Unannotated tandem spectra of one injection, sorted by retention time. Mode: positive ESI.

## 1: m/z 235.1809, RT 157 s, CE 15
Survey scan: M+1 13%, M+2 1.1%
strong (>30%): 106.0401 107.0505 131.0304 124.8897 188.1140 205.8028 145.9866 179.0260 159.1747 176.1205 115.0566 121.0148 120.1000 148.8984 206.0864 104.1010 130.0816 219.1624 118.0661 149.0294 151.0773 113.9787 104.0644 177.0580 223.1297 135.1780 145.0671 167.9117 188.8964 227.7688 123.0695 125.1066 146.0915 190.0529 105.0948 178.0659

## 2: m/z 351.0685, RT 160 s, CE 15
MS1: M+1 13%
strong (>30%): 128.0506
medium (5-30%): 177.0567 313.1246 146.0876 351.0644 199.0201 217.1075 177.0922 235.0994 174.0535 117.1094 180.0793 136.0418 194.1321 130.0690 175.0358 194.9946 212.1160 131.0718 144.0843 214.0077 216.0685 129.0559 308.2350
weak (<5%): 190.0880 196.1343 202.0310 234.1124 125.0984 148.0761 248.1355 335.1839 190.0399 208.0642 217.0946 227.1099

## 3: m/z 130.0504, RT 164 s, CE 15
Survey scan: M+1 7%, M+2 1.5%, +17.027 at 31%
strong (>30%): 106.0623 106.0686 128.0481

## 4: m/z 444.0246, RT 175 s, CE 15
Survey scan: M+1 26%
strong (>30%): 203.9738 323.9955 340.9975 312.9798 176.9629
medium (5-30%): 324.9983 368.9915 387.0028 121.0279 279.0065 204.9793 192.9579 242.0039 149.9777 399.0253 343.0147 329.9825 187.9815 221.9838 231.9695 176.9851 342.0072 268.9851 233.0008 325.0062 298.0153 266.9719 267.9832 398.0201 267.9780 387.0125 249.9828 285.9885 388.0040 444.0219 326.0072

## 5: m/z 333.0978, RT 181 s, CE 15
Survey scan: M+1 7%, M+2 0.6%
strong (>30%): 271.0796 255.0844 227.0898
medium (5-30%): 333.0980 272.0817 254.0779 269.0999 209.0794 270.0761 226.0851 199.0948 256.0869 181.0844 237.0735 198.0898 210.0874 253.0695 211.0942 197.0799 243.0847 257.1001 225.0750 153.0667 238.0726 228.0921 168.0778 208.0759 182.0816
weak (<5%): 180.0801 128.0606 167.0710 129.0677 270.1021 285.0949 169.0847 155.0692

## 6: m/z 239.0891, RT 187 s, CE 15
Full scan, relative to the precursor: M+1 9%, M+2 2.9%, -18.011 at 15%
strong (>30%): 149.0960 130.0665 128.0628 153.0581 181.0146 194.1290 150.9147 105.0021 115.0535 133.1034 122.9771 159.0589 174.0677 212.1067 156.8942 199.0009 167.0850 138.0545 179.0864 161.0636 105.0711 153.8624 163.0446 177.0609 150.1009 151.0777 195.1089 166.0693 134.9381 137.9781 187.0061 213.8257 236.7535 145.0639 145.0993 160.0131

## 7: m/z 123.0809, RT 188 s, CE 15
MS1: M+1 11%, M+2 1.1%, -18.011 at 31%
strong (>30%): 123.0840 106.0379

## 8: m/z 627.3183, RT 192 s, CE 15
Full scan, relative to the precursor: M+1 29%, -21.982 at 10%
strong (>30%): 274.1437 189.0554 275.1461 451.1826
medium (5-30%): 450.1736 147.0458 190.0602 171.0470 569.3123 627.3250 359.0491 612.2600 596.8980 123.0437 276.1498
weak (<5%): 171.0414 452.1863 160.0526 510.2238 627.3146 155.0798 141.0675 277.1668 279.0021 364.0198 366.0493 139.9586 198.0701 326.1231 106.0735 123.0112 142.0478 244.9134 384.9536 387.1475 427.1627

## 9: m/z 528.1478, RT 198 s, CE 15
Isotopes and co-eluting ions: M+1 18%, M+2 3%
strong (>30%): 227.0523 528.1524 229.0472 175.0739 437.1125 437.1253 228.0520 107.0514 195.0597 438.1233 416.7916 479.1282 439.1114 102.0010 115.0411 242.0682
medium (5-30%): 197.0549 139.0884 438.1079 333.0900 137.0367 318.0629 319.0669 324.9520 181.0421 137.0710 391.1086 392.1281 170.9155 144.0450 511.6684 124.0039 172.0649 318.0704 190.0321 236.9671

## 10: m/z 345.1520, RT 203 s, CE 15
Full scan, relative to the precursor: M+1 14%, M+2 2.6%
strong (>30%): 345.1516
weak (<5%): 105.0695 146.9410 129.0714 301.7680 109.1032 149.0959 102.9986 263.1077 145.0638 143.0870 339.7611 133.1007 196.1016 180.1825 123.1192 284.7409 317.1065 187.0403 310.9926 317.1179 129.9892 233.0863 250.8660 106.8728 168.1888 121.1024 173.0302 120.0932 130.0675 290.0776 299.0201 259.1884 113.9431 137.1073 154.0765

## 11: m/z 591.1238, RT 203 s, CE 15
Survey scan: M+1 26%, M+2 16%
strong (>30%): 432.0897 241.0312 122.0274 151.9840 160.0435
medium (5-30%): 433.0897 295.0746 114.0377 164.0697 263.1278 229.0645 192.0660 351.1021 177.9996 313.0870 195.0257 120.0118 107.0500 283.0757 311.0705 242.0361 434.0900 434.0788 137.0354 243.0293 182.0283 153.9978 265.0639
weak (<5%): 245.1201 257.0583 213.0690 261.0860 591.1193 208.0412 223.0220 296.0812

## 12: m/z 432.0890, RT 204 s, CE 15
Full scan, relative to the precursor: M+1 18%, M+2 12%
strong (>30%): 414.3388 164.0711 241.0322 107.0491
medium (5-30%): 415.3336 151.9841 271.1996 195.0295 136.0231 253.1928 213.9695 432.0941 415.3437 173.0331 151.0200 338.1355 154.0002 165.0701 192.0650 211.1496 318.1113 277.0659 102.9867 246.0942 329.0980 153.0619 224.0063 209.0840 254.1998 363.1283 139.0217 181.1117 185.0273 154.1267 161.1319 211.0622

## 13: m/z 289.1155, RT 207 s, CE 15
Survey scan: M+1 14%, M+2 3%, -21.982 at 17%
strong (>30%): 203.0703 115.0547 289.1172
medium (5-30%): 188.0479 160.0527 247.1033 132.0582 202.0835 201.1017 224.1045 172.0480 118.0425 116.0586 143.0488 145.0655 202.0995 203.1114 129.0673 233.1103 141.0591 171.0432 171.0493 192.0210 161.0605 150.9701 164.0409 208.8605
weak (<5%): 146.0388 247.8667 176.9619 227.0493 132.0130 187.9831 284.0904 116.0539 127.0572

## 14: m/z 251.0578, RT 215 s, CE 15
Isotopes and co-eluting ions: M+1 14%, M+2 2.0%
strong (>30%): 194.0603 139.0549 166.0656 222.0555 140.0501 167.0496
medium (5-30%): 223.0612 195.0647 167.0691 140.0598 251.0582 168.0556 115.0544 212.0695 141.0537 164.0508 167.0732 193.0524
weak (<5%): 165.0573 151.0415 224.0659 113.0396 138.0459 196.0739 178.0658 169.0756 176.0491 152.0592 165.0524 126.0458 125.0384 179.0619 196.0680 169.0635 180.0658

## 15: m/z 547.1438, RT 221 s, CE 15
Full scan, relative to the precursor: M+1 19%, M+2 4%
strong (>30%): 160.0431 326.1251 114.0374 128.0536 327.1178 162.0406 161.0463 325.1213 193.0967
medium (5-30%): 130.0490 174.0589 279.1156 115.0391 116.0339 280.1179 370.1134 281.1161 175.0627 194.1019 180.1028 176.0529 369.1140 129.0551 162.0473 137.0354 100.0417 280.1255 371.1159 115.0431 327.1322 373.0816 351.1004 151.0879 257.0541 229.0612 352.1038

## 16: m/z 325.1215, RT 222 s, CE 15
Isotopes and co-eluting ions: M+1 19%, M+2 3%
strong (>30%): 128.0527 210.0218 107.0492 279.1194 209.8713 193.0967 102.0391 198.0525 174.0586
medium (5-30%): 183.0639 120.9804 239.0470 104.0612 207.0253 156.0096 308.1896 202.0267 267.0440 192.8736 210.0708 199.0299 109.9815 130.0515 223.0916 125.0951 173.0645 199.0169 227.8727 228.0391 238.0513 101.0596 223.0536 223.1060 129.0639 205.0702 243.0654

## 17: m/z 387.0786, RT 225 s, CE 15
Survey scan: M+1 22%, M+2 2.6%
strong (>30%): 260.8341 214.9832 224.8365 189.9691 327.1658 370.1500 137.0164 180.1044 226.9150 121.9941 151.1085 263.0174 278.9848 206.9924 327.1742 189.1672 211.1308 123.0404 269.0766 270.0910 240.0348 113.9406 226.0810 120.0804 209.1155 222.8414 223.9737 343.9933 109.1026 259.0054 191.0283 256.0410 136.1123 161.0247 280.0900 317.0309

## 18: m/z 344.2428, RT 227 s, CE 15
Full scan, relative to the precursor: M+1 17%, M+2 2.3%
strong (>30%): 222.0574 344.2438 251.0571
medium (5-30%): 195.0655 212.0367 194.0577 212.0509 327.0560 129.0192 194.0645 139.0543 210.0598 267.1603 251.0663 201.0233 115.0569 224.0627 223.0562 308.6886 243.1498 223.1124 285.0565 166.0632 165.1300 205.0304 222.2056 135.1160 192.9981 242.0638 267.0591 131.0766 132.0824 271.0910 215.0067 144.1003 223.0639

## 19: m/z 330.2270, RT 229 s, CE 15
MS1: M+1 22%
strong (>30%): 270.0758 271.0799
medium (5-30%): 226.0872 226.0806 268.0953 211.0927 259.1483 254.0757 172.9947 253.0770 198.0929 179.0644 170.0600 180.0804 168.0771 174.0011 140.0641 208.0742 209.0854 252.0705 268.1024 152.0608 155.0513 153.0702 140.0369 167.0713 217.8398 242.0806 227.0865 156.9982 175.0484 237.0828 169.0734 206.0585 211.0974 246.2440

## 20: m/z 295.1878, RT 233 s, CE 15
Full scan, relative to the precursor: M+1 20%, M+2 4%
strong (>30%): 153.8697 182.0786 115.0543 295.1886 105.0701 121.0004 194.0701 211.0828 172.9927 151.0739 205.0873 119.0490 195.9880 165.9992 148.0742 146.9874 170.0607 271.1093 139.0526 148.0379 175.0253 233.9486 136.0791 172.9784 179.0711 183.1002 194.9735 103.0517 143.0656 112.9260 154.0764 180.0733 235.0899 237.1022 198.0771 216.9326

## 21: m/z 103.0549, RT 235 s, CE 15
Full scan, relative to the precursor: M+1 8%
strong (>30%): 103.0545 102.0476

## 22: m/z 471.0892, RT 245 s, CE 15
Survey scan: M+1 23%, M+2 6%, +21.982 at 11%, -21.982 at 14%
strong (>30%): 297.1701 253.0781 295.1909 231.0700 120.0828 165.0516 468.8331 203.0604 411.2315 217.0206 110.0703 162.1082 295.1514 149.9297 205.9921 264.0597 233.8310 288.0643 432.9939 291.9342 295.0642 403.1158 337.0272 181.9500 296.1942
medium (5-30%): 109.9822 266.0593 360.1150 124.9719 255.1036 180.1248 227.0564 109.0274 140.1061 205.0928 296.1320

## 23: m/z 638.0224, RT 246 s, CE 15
strong (>30%): 531.0146 295.8576 412.4509 314.0501 328.1208 563.8921 585.5278 159.1123 388.8008 326.1821 107.0848 171.0775 479.0172 632.6979 300.6721 274.3146 498.2818 492.4922 555.0797 461.1788 234.8158 309.9029 540.2917 158.0907 606.8047 168.0798 624.8711 255.0026 486.2178 593.3671 368.8899 497.2519 511.4910 321.2687 169.0845 289.8217

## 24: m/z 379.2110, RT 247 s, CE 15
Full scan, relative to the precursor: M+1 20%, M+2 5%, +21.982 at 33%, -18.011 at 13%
strong (>30%): 239.1448 379.2068 197.0957 183.1187 285.1870 147.0822 121.0649 267.1751 189.1273 185.0970 189.1490 298.9898 173.0952 171.0858 154.0776 344.9504 159.0783 202.1334 225.1270 240.1459 121.0696 104.8990 239.1388 244.1068 179.0886 226.0041 251.1485 177.0912 180.0986 209.1371 286.1865 106.9808 214.9459 274.1336 241.9638 187.0719

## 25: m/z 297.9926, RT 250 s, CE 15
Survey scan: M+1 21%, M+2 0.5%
strong (>30%): 109.0845 135.1183 107.0847 182.0835 217.0785 127.9912 167.0173 152.0142 283.1061 175.0454 191.1185 193.0297 204.9282 221.9111 253.1935 169.1054 211.0860 241.0789 166.0104 119.0871 131.0488 149.8762 130.0491 141.0703 152.0664 157.9803 107.0590 131.8363 191.0384 121.9833 126.9855 144.0121 144.8677 158.1074 177.0486 193.1040

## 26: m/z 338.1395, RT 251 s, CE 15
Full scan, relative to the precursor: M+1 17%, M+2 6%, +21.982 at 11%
strong (>30%): 338.1382
medium (5-30%): 298.9885 182.8571 165.1330 130.8953 237.8373 281.8109 296.8018 332.3092 146.8707 209.0543 250.0897 267.1228 116.1292 168.7956 237.0891 263.9679 215.0288 236.9874 334.7384 158.1810 226.1555 189.8441 218.9793 311.2957 100.0801 114.9405 320.0556 168.1801 131.0654 200.0135 280.1038 152.0319 174.0786 197.0817 329.2505

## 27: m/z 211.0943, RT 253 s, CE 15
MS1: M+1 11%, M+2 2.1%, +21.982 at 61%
strong (>30%): 142.0778 176.2156 151.1101 150.9178 117.0723 151.0139 148.0064 139.0526 121.0769 132.0883 165.0706 128.0649 166.0801 168.0597 170.1062 171.1476 195.0827 167.9167 134.0235 143.0038

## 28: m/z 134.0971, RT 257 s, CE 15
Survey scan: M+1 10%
strong (>30%): 117.0603 134.1003 107.0526 105.0511

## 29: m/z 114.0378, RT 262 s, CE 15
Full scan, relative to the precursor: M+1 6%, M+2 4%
strong (>30%): 114.0378

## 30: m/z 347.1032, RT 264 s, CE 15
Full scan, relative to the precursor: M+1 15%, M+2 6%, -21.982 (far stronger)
strong (>30%): 109.0415 229.0624 114.0380 222.0549 125.0362 265.1193 270.1307
medium (5-30%): 140.0516 137.0344 183.0376 160.0438 167.9604 183.0571 222.0478 126.0407 333.3917 333.0919 193.0414 259.0917 332.0542 170.0257 311.1390 127.0532 269.1256 135.0917 257.1179 190.0299 142.0002 330.2065 223.0629 134.0309 135.0568 152.0166 147.1161 172.0394 220.0348

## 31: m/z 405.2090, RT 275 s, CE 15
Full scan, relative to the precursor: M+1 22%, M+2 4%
strong (>30%): 405.2094 347.2047
weak (<5%): 363.1607 348.2078 233.1522 364.1687 305.1585 290.8724 350.4168 254.0674 275.1152 348.2005 187.0062 384.8801 392.1054 363.1686 392.6715 220.9384 256.7698 129.0705 212.8190 122.0911 138.0648 223.0373 317.0170 189.8496 213.7777 386.8553 368.1873 403.1791 107.0829 236.9798 259.9849 247.0881 347.3389 347.0714

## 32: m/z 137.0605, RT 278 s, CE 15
strong (>30%): 114.9692

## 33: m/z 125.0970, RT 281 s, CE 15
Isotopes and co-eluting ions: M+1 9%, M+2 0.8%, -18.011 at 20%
strong (>30%): 112.0210

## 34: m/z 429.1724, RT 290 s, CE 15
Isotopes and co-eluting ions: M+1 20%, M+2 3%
strong (>30%): 304.0818 305.0854 214.0862 255.1565 253.1411 306.0943 304.0742 324.9914 260.0899 130.0643 221.0033 283.1206
medium (5-30%): 429.1730 320.9858 164.0430 259.0536 193.0154 212.0698 249.0385 391.1319 190.0238 421.1427 305.0929 341.0432 176.0690 254.0452 198.9794 215.0129 168.9246 367.1053 121.0173 162.0943 166.0837 331.8234 354.8055 177.0725

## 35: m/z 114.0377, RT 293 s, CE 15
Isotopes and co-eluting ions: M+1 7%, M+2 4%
strong (>30%): 114.0378
weak (<5%): 102.5982

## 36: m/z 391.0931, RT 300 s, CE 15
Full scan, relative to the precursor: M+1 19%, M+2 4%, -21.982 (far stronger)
strong (>30%): 269.1242
medium (5-30%): 270.1297 347.1078 211.1325 374.1151 137.0266 252.0780
weak (<5%): 160.0433 188.0428 149.0221 110.9733 157.0258 342.8903 155.8442 284.1048 163.9974 171.0308 197.9972 120.9975 200.0670 209.0758 116.9953 174.0563 239.0879 312.0588 352.1550 311.1324 104.9918 213.0881 278.0739 145.9477 115.0578 113.0215 351.8025 153.0585 169.0686

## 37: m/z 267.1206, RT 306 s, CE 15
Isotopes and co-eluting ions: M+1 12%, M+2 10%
strong (>30%): 237.0674 191.0630 164.0474 209.0717 192.0648 181.0782 167.0723
medium (5-30%): 236.1431 191.0551 182.0605 154.0675 166.0667 210.0760 141.0703 195.0546 208.0646 168.0794 208.0587 167.0761 191.1191 193.0760 220.0550 139.0527 165.0573 197.0482 132.9051 179.0585 215.9280 177.0526 164.1292 128.0584 181.1000 227.2611 131.0869 163.1773 197.0715

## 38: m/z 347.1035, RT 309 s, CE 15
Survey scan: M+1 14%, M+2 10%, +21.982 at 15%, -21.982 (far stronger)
strong (>30%): 269.1259 270.1287
medium (5-30%): 347.1004 247.1442 249.7736 178.0845 156.0974 132.9967 299.7688
weak (<5%): 273.0816 190.0154 271.0905 326.3759 183.9973 287.2036 135.0901 190.1272 222.0582 248.1497 209.8717 111.0592 144.8669 228.1745 151.0927 236.0686 109.0417 140.0524 245.0109 247.1538 237.9881 261.1175 269.1000 293.8612 331.1511 228.8819 172.8606

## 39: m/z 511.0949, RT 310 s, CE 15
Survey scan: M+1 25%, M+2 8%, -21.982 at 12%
strong (>30%): 291.0740
medium (5-30%): 292.0775
weak (<5%): 293.0795 511.0918 356.0008 320.1633 162.0889 226.0875 367.0661 291.6800

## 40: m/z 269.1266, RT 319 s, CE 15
strong (>30%): 137.0296 179.0849 182.9369 143.0902 196.0787 117.0742 157.1025 198.0135 115.0553 128.9868 142.0782 112.0768 212.1257 134.0725 227.1781 224.1649 125.0289 105.0680 199.1521 206.0768 209.0967 265.0945 131.0480 126.0527 130.0491 166.9326 216.0245 138.0497 150.0446 197.1333 253.1934 181.0640 128.0496 132.0545 170.0133 177.0434

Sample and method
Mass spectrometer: Waters SYNAPT G2-S
